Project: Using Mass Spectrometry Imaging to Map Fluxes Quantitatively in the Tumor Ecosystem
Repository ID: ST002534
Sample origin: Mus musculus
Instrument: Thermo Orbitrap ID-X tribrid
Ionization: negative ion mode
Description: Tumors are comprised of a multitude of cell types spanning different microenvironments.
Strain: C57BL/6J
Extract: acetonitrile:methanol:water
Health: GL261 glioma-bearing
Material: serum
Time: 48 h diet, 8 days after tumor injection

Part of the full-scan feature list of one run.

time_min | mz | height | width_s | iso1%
1.68 | 421.227 | 4.4e3 | 14 | -
1.71 | 162.983 | 1.4e5 | 24 | -
1.71 | 225.162 | 6.1e4 | 16 | -
1.71 | 182.989 | 4.7e4 | 22 | -
1.71 | 135.974 | 3.5e4 | 22 | -
1.71 | 156.067 | 2.6e4 | 8 | -
1.71 | 501.283 | 2.3e4 | 14 | -
1.71 | 318.980 | 2.2e4 | 22 | -
1.71 | 76.971 | 2.1e4 | 28 | -
1.71 | 503.290 | 1.8e4 | 12 | -
1.71 | 570.343 | 1.6e4 | 18 | -
1.71 | 248.080 | 1.4e4 | 18 | -
1.71 | 105.960 | 1.4e4 | 22 | -
1.71 | 80.965 | 1.3e4 | 18 | -
1.71 | 239.140 | 1.1e4 | 16 | -
1.71 | 224.983 | 1.1e4 | 16 | -
1.71 | 68.996 | 1.0e4 | 12 | -
1.71 | 237.091 | 1.0e4 | 10 | -
1.71 | 436.284 | 1.0e4 | 10 | -
1.71 | 457.236 | 9.8e3 | 10 | -
1.71 | 135.975 | 9.2e3 | 10 | -
1.71 | 473.283 | 8.5e3 | 14 | -
1.71 | 99.926 | 7.9e3 | 12 | -
1.71 | 111.000 | 6.7e3 | 20 | -
1.71 | 127.948 | 5.8e3 | 27 | -
1.74 | 572.381 | 1.3e5 | 12 | -
1.74 | 409.237 | 9.6e4 | 14 | -
1.74 | 225.161 | 8.1e4 | 8 | -
1.74 | 573.384 | 7.8e4 | 12 | 45
1.74 | 476.280 | 7.6e4 | 10 | 35
1.74 | 311.169 | 7.3e4 | 16 | 17
1.74 | 412.247 | 6.9e4 | 10 | 27
1.74 | 554.311 | 6.5e4 | 10 | 51
1.74 | 78.959 | 6.3e4 | 12 | -
1.74 | 116.929 | 6.2e4 | 14 | -
1.74 | 237.124 | 5.9e4 | 12 | 12
1.74 | 237.126 | 4.5e4 | 10 | 15
1.74 | 410.240 | 4.4e4 | 12 | -
1.74 | 452.279 | 3.8e4 | 14 | -
1.74 | 433.237 | 3.3e4 | 14 | -
